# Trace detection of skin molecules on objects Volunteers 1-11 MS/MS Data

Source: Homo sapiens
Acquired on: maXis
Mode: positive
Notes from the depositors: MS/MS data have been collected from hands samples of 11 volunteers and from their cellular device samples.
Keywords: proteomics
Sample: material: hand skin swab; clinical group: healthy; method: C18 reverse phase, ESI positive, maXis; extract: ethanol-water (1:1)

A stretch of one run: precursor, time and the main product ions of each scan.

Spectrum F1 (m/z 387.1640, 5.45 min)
136.9214 32
154.9318 43
305.1068 31
323.1184 36
341.1308 100
342.1342 21
345.1431 26
359.1407 55
364.1443 20
377.1508 21

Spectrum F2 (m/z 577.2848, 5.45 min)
147.0819 12
177.1036 10
266.2229 11
311.1256 100
312.1263 27
337.1002 10
342.1273 10
367.9547 13
380.6599 10
429.2705 11

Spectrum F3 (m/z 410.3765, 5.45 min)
121.0950 24
121.9655 29
137.1351 21
177.1645 21
223.2331 20
338.3373 21
358.3081 42
376.3203 54
389.1191 23
410.3743 100

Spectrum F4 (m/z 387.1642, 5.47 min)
78.9834 23
136.9202 45
154.9299 24
192.8755 20
323.1211 35
334.2128 24
341.1319 100
341.1831 19
359.1375 39
361.1481 22

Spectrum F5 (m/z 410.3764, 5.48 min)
105.0714 19
166.1333 22
175.0399 24
199.1871 21
213.7643 23
338.3420 39
348.3265 27
376.3207 47
377.3358 28
410.3709 100

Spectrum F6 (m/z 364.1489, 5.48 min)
136.0588 22
136.9271 24
154.9375 22
172.9381 26
243.1894 23
264.0709 21
334.0129 25
341.1237 100
343.1140 21
362.2506 30

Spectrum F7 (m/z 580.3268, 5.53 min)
218.9426 9
220.8803 12
311.1266 81
312.1302 26
313.1196 17
337.1036 100
339.1216 17
394.1379 13
559.5415 13
578.7860 10

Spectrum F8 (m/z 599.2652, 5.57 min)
142.9331 46
233.1855 51
311.1250 85
312.1308 90
313.1159 60
338.1149 62
428.8178 41
485.1069 43
580.3232 40
599.2648 100

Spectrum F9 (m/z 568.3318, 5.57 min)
142.9412 34
268.8827 27
308.9104 26
311.1241 100
313.1335 25
322.2820 27
329.1410 40
338.3051 32
351.8786 37
434.2963 27

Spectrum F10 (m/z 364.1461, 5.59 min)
191.0632 38
223.1295 32
267.0304 27
323.1139 30
324.0315 27
328.2122 34
341.1242 100
346.1421 27
362.2399 31
364.1502 36

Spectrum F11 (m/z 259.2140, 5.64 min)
76.0229 42
76.0390 100
180.9816 48
183.1775 72
183.2199 51
206.0886 50
225.1457 50
240.2745 73
244.1743 54
251.9836 46

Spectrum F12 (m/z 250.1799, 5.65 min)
179.0177 79
196.9193 87
219.0989 100
226.9578 75

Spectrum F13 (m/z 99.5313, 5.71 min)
88.0201 100
90.5231 76
96.5291 97
99.5319 81

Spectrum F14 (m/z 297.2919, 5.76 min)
104.0832 100
107.0812 81
135.0518 98
139.0730 60
185.0793 83
200.1165 85
214.9179 59
215.9454 85
239.2300 74
257.1430 55

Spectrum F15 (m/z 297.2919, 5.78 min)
106.0567 53
114.0825 79
140.0716 77
179.1799 100
228.9906 81
232.9320 63
250.9395 75
256.9486 95
277.9463 97
290.2925 63

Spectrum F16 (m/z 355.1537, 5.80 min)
129.0506 19
142.9388 35
147.0967 20
165.1661 21
220.9455 20
263.2610 19
283.1496 17
325.0887 19
353.1643 29
355.1529 100

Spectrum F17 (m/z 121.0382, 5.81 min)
104.0102 41
110.1112 5
119.0359 64
121.0351 100

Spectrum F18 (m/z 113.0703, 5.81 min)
86.0583 58
101.5283 43
113.0704 100

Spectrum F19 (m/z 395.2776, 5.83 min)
133.0966 29
187.1114 24
250.0643 27
296.2927 34
355.1557 100
357.1431 62
360.0478 24
388.1710 35
393.2068 25
395.2740 66

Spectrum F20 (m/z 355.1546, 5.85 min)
142.9367 14
149.1349 9
172.9443 11
191.1404 8
200.1785 9
220.9368 8
246.2297 8
331.3041 17
353.1617 8
355.1509 100

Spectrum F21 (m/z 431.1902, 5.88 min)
151.0966 28
240.1355 16
287.1902 24
349.1314 32
367.1458 100
369.1417 19
385.1572 25
386.1590 21
420.7151 18
429.1881 24

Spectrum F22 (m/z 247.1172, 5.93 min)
135.0513 100
136.9284 14
183.0075 26
225.0623 27
228.0439 39

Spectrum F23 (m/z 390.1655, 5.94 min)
243.1654 48
253.9734 45
287.1883 66
309.7192 42
325.1673 40
332.1302 41
349.1363 57
367.1470 71
380.2036 49
385.1537 100

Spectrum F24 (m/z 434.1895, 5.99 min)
164.1454 47
217.1309 56
287.2007 44
315.2387 42
329.8180 56
331.2109 72
380.1480 44
393.1633 61
394.1631 43
411.1713 100

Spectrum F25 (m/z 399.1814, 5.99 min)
142.9385 9
144.9291 6
171.0714 7
228.9667 6
276.2084 7
296.2916 8
298.2109 7
341.6848 7
341.8820 6
399.1799 100

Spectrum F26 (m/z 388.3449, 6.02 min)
114.0911 24
125.1026 28
165.1637 21
283.2609 100
287.1868 22
289.1473 24
306.7964 33
327.1146 28
361.8279 22
388.3392 44

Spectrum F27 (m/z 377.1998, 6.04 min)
223.9296 35
249.1124 35
263.0836 27
297.2404 100
298.2534 56
311.1943 32
336.1983 36
347.0867 36
372.0646 33
377.2019 50

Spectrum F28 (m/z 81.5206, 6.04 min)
79.0164 100

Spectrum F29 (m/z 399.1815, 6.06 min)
113.1327 9
122.9759 12
142.9484 11
171.0581 9
186.1196 10
283.2623 44
296.2936 18
320.2262 9
331.9447 10
399.1775 100

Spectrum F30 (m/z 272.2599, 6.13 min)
111.1173 15
158.9605 19
160.0733 14
226.1551 18
231.1292 16
253.2128 18
254.2447 29
255.2337 14
256.2346 14
272.2608 100

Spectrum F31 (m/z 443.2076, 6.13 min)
89.0606 9
333.1490 13
335.1484 9
340.2359 10
361.2109 9
386.2805 8
412.2557 11
413.1891 9
441.2727 11
443.2068 100

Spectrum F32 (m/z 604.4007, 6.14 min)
251.1787 17
269.0818 17
291.1603 18
322.2724 18
333.1475 100
334.1449 28
337.1065 16
378.3397 15
444.1919 15
578.2501 16

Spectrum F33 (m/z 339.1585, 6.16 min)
97.1006 20
142.9405 33
152.1445 16
164.1019 18
258.9736 19
300.1783 17
331.2169 16
337.0957 22
337.2198 23
339.1583 100

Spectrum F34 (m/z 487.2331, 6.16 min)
142.9329 13
169.0069 13
178.9270 16
240.1783 18
336.1396 16
337.1979 13
365.1377 16
369.1747 15
401.2535 14
487.2319 100

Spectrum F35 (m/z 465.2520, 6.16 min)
125.0579 23
367.2881 23
385.2951 100
386.3018 74
402.4575 24
441.1917 30
442.1991 26
445.1567 25
448.3895 26
460.1994 30

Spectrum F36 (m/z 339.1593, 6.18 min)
142.9373 28
144.9410 10
156.0900 4
184.1713 9
207.2607 13
299.1628 5
305.2478 7
321.3022 8
337.1032 7
339.1572 100

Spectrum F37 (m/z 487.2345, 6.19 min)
142.9366 14
253.8020 16
287.3113 14
379.0947 14
437.1874 14
442.1992 16
460.2806 15
473.2527 14
485.3748 15
487.2304 100

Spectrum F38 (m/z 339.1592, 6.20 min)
125.0959 13
139.1293 15
142.9413 23
198.9226 19
201.1251 24
226.9637 20
299.1974 14
300.1718 14
324.1715 15
339.1587 100

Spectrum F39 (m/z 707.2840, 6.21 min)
210.1167 8
341.2717 14
351.1559 8
365.1359 100
365.1884 7
366.1387 39
474.2097 7
645.7045 6
703.9229 7
705.5861 6

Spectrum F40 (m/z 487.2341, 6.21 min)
89.0570 100
239.9782 79
252.9790 73
313.2748 69
407.3372 77
409.6960 74
419.1801 84
434.4878 74
445.2054 76
448.3731 71

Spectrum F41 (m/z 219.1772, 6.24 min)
119.0835 32
121.1018 30
123.0245 13
188.1056 47
201.9238 32
203.1367 26
219.1752 100

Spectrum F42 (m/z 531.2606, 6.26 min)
117.0930 20
141.0925 18
188.1082 23
195.0562 26
330.2256 24
402.1791 19
411.3071 20
451.3609 29
529.3608 20
531.2604 100

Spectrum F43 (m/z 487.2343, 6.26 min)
172.9439 42
258.9926 72
366.1338 35
367.2772 36
383.1544 35
384.1614 60
407.3343 44
420.1758 37
442.1931 44
487.2328 100

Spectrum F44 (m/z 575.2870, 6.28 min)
146.0924 22
155.0976 20
294.2431 20
336.8765 19
411.3113 19
510.3075 20
535.9249 22
562.4526 28
565.3146 21
575.2813 100

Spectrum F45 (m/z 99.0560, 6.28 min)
93.1571 23
99.0536 100

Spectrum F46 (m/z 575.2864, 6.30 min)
110.0756 24
166.0874 29
188.1001 24
235.1254 29
321.1985 24
427.2913 23
455.3330 28
495.3802 34
509.1803 25
575.2859 100

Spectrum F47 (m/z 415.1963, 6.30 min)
136.9217 35
351.1504 31
358.1706 31
369.1637 100
370.1560 35
387.1252 26
387.1643 29
387.2152 28
392.1764 37
411.0007 26

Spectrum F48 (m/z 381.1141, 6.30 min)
142.9384 16
142.9579 16
311.1903 15
338.2028 16
339.1576 100
340.1661 32
353.1969 27
357.1588 30
378.3280 18
379.2503 16

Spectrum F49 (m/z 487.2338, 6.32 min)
144.9408 47
217.0953 62
257.9988 46
297.1809 49
401.1649 49
407.3308 75
437.0072 59
437.1833 47
438.1888 48
487.2272 100

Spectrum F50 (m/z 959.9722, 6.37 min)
233.9254 39
413.2173 45
458.2514 35
663.3391 36
677.0916 35
882.5209 34
911.2411 35
930.6273 40
957.2932 43
959.9719 100

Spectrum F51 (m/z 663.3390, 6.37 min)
139.0752 15
144.0777 17
195.0618 14
254.1377 14
343.2249 16
366.2252 18
543.3857 18
653.6371 13
661.4585 13
663.3342 100

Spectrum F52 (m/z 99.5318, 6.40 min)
77.0512 16
88.0182 100
97.0262 94

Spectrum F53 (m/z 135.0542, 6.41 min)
78.9322 9
93.0688 6
98.0120 1
105.9500 4
116.0151 7
126.0429 9
127.0228 10
135.0528 100

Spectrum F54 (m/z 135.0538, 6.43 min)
101.9655 10
111.0460 3
114.9145 14
115.9616 6
120.0251 7
135.0535 100

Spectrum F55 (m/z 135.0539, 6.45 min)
108.0424 8
114.0188 9
135.0528 100

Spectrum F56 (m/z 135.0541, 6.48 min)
87.9156 6
114.9166 2
116.0001 8
135.0527 100

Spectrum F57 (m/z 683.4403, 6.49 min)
185.0791 12
210.1164 10
331.1841 13
358.1856 11
579.0777 12
597.3186 17
605.4273 21
606.4418 11
677.9352 11
683.4344 100

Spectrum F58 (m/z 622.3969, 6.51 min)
225.1180 18
233.0710 18
309.2492 21
508.1344 21
598.6857 24
602.2971 16
607.4086 17
615.3753 22
619.3075 22
622.3890 100

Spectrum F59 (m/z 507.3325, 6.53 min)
182.0850 9
188.1026 10
200.1007 10
215.1040 10
288.6911 9
421.2234 22
452.4068 9
488.9600 10
504.8356 9
507.3274 100

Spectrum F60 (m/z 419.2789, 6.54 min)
113.0585 14
177.1089 11
244.0119 11
305.9564 13
312.0536 14
333.4097 10
335.2134 11
391.1775 12
416.3802 13
419.2769 100

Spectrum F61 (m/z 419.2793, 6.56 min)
142.9435 14
176.9450 11
189.0395 11
285.1339 14
313.0348 12
338.9345 11
394.3429 13
395.1751 18
397.1521 11
419.2764 100

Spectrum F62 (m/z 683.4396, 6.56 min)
133.0850 11
469.1420 10
478.2885 10
509.8130 10
597.3201 11
605.0782 11
609.8232 12
652.8843 11
681.4125 15
683.4330 100

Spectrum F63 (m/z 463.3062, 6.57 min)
127.0361 7
250.1784 7
279.8157 9
375.2162 8
377.1825 8
380.1714 7
403.2234 7
415.1477 7
447.2315 7
463.3035 100

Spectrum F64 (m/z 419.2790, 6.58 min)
132.1071 14
133.1079 9
211.0600 10
253.1872 9
377.1758 14
395.1819 11
400.3013 11
401.3047 10
413.1766 10
419.2757 100

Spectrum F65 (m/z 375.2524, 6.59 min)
233.0621 20
261.1125 22
264.1260 25
285.2111 31
298.2514 25
315.2274 21
316.2805 27
369.0583 25
373.2556 21
375.2535 100

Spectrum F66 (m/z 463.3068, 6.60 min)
144.1423 9
201.7997 10
293.1935 9
353.1637 16
375.2092 8
393.8777 9
411.1302 9
433.1951 11
445.1402 11
463.3013 100

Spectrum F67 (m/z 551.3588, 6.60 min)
233.1141 8
250.1745 8
283.1229 11
288.6884 8
453.2121 9
465.1965 9
493.1306 9
548.3405 10
548.8250 9
551.3562 100

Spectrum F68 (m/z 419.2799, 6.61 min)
111.1184 8
170.0013 8
255.0805 8
315.2153 8
329.1824 8
333.1746 14
351.1818 9
353.1873 9
417.3762 9
419.2745 100

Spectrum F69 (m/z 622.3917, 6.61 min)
89.0607 14
124.0801 16
295.8251 13
438.2975 13
556.3568 16
619.4280 19
619.9045 25
620.4401 16
620.8854 14
622.3962 100

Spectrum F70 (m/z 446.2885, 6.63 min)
172.0196 15
211.0402 14
232.1253 12
242.1676 13
262.0620 15
310.3178 12
386.1853 17
422.9287 16
436.8000 15
446.2849 100

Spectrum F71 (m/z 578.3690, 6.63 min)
135.0820 11
149.0644 13
203.1213 10
281.1786 12
352.2412 10
383.1852 11
463.2451 10
483.2871 11
567.3695 19
578.3628 100

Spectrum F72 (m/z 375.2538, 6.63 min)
195.0648 20
255.7863 21
262.9771 24
281.2453 18
306.9530 14
309.2326 13
315.2174 18
359.1956 15
365.1722 31
375.2531 100

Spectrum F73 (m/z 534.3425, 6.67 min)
155.0602 52
169.1927 45
177.1115 46
199.1297 47
221.1371 50
394.0228 49
431.1722 48
461.6503 56
531.3845 100
532.3342 57

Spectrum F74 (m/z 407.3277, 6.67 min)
154.9785 20
204.1084 21
209.1457 20
236.2029 20
293.1826 17
329.1996 20
344.3455 17
391.2247 20
405.2705 18
407.3257 100

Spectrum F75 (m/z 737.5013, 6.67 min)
178.1559 54
407.3227 53
407.3632 53
453.2279 63
578.3736 66
605.9292 65
717.8618 65
734.3898 59
735.6623 57
737.5012 100

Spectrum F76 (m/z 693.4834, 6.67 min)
90.9795 16
157.1226 15
181.0800 17
271.1407 18
385.1901 15
396.9695 15
566.2126 18
609.1549 17
689.9232 18
693.4739 100

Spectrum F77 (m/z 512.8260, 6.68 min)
85.1001 19
89.0567 30
221.1371 19
254.1849 25
299.8849 22
348.0015 19
387.2695 19
433.3389 19
510.3241 21
512.8224 100

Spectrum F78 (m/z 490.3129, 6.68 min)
135.0515 26
188.1080 25
199.1241 33
239.0910 23
282.9682 26
375.9830 29
422.3306 41
487.3510 46
488.3565 44
490.3104 100

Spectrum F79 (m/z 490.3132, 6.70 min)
210.0555 34
309.2457 34
359.2021 42
379.0551 31
405.2745 42
406.2600 53
446.8695 38
471.1641 34
488.3620 100
490.3116 86

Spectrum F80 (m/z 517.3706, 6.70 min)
238.8757 7
383.1830 14
417.2451 7
428.8255 9
463.2541 7
495.7650 8
495.9644 9
502.3407 8
515.7665 8
517.3682 100

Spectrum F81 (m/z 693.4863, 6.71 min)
347.7158 25
356.8952 16
369.2797 17
383.1802 16
385.1705 19
527.7689 17
614.0587 17
679.4783 17
691.0049 18
693.4772 100

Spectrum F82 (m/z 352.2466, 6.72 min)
81.0175 46
94.0230 55
141.1659 47
142.9388 45
180.1128 49
194.1147 81
305.1088 51
332.9639 49
350.2973 100
350.3368 78

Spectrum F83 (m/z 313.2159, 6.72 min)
90.9740 91
161.0891 85
192.0459 80
196.1635 83
244.2207 67
248.9679 100
266.2154 87
273.9551 93
311.2502 63
311.2818 83

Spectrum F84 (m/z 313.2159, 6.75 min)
147.0895 42
161.1093 48
256.8943 30
311.2713 28
313.2151 100

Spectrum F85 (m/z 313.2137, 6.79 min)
109.0970 30
122.1062 17
161.1015 17
219.0218 25
254.2485 25
289.1646 16
293.1351 33
311.2006 25
311.2513 17
313.2152 100

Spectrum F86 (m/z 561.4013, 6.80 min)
85.1001 21
235.1330 24
297.2390 19
337.1646 22
427.2102 27
428.1959 19
447.3997 18
515.1392 19
516.0696 22
561.3985 100

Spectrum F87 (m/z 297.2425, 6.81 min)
81.0669 8
96.9575 9
151.1476 7
183.1415 8
186.9208 9
249.9100 8
252.2073 8
261.0741 9
261.2669 8
297.2405 100

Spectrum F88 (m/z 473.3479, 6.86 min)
137.1400 13
188.1030 18
201.1560 14
250.1839 13
275.1778 16
299.1903 12
352.3232 13
391.0290 14
471.2379 43
473.3447 100

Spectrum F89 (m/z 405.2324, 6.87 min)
89.0625 39
291.1436 29
322.3333 29
324.3504 30
325.2732 100
327.2798 23
331.9703 26
358.3027 35
397.9418 26
403.2321 32

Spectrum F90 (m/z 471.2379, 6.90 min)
133.0853 19
144.0812 30
213.1663 18
383.8690 25
392.2824 22
427.1993 18
446.9002 22
448.9417 19
469.2505 18
471.2353 100

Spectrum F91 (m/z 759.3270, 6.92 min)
226.9508 37
249.2222 31
302.6820 43
320.8782 41
565.2680 32
670.1753 31
706.5372 38
706.5847 34
730.4224 33
759.3240 100

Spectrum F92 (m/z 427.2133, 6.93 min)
151.0950 33
179.1482 18
338.7928 19
347.3132 45
358.2355 20
407.2565 21
413.2103 21
424.2514 18
425.2169 29
427.2093 100

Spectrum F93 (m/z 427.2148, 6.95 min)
86.9114 34
90.0657 24
96.0860 28
133.0828 23
142.9388 23
335.1847 22
347.3133 27
358.2458 22
425.2750 24
427.2085 100

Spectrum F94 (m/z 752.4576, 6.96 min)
75.0996 46
177.1118 55
186.1277 32
306.8863 35
339.2441 33
423.2676 31
427.2130 63
708.4352 32
742.4759 35
752.4484 100

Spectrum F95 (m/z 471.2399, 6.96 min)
97.1103 45
155.1793 30
198.2272 32
311.2850 38
368.3520 31
376.0914 34
391.3408 38
391.3519 89
392.3513 47
471.2411 100

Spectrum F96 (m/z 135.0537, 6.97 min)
97.9925 12
115.9979 10
117.9576 12
135.0527 100

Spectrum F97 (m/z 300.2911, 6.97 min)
90.9720 75
95.0943 73
111.1130 64
129.0526 58
176.9503 69
192.0347 93
221.2320 100
254.9309 67
283.2797 60
298.3477 84

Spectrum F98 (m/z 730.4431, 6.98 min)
177.1143 16
283.2670 22
331.2166 13
381.1960 13
559.3294 12
579.7717 15
665.4017 17
711.7528 14
727.9638 12
730.4417 100

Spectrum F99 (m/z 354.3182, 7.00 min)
84.9626 96
121.0821 70
263.2386 100
288.9213 83
307.1268 69
314.2643 67
325.0776 81
331.2945 69
352.2470 89
354.3178 63

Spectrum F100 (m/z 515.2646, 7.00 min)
181.0294 15
207.9655 15
367.1888 17
401.1058 15
411.3314 16
473.2292 19
481.2598 14
491.9735 18
513.3085 16
515.2602 100
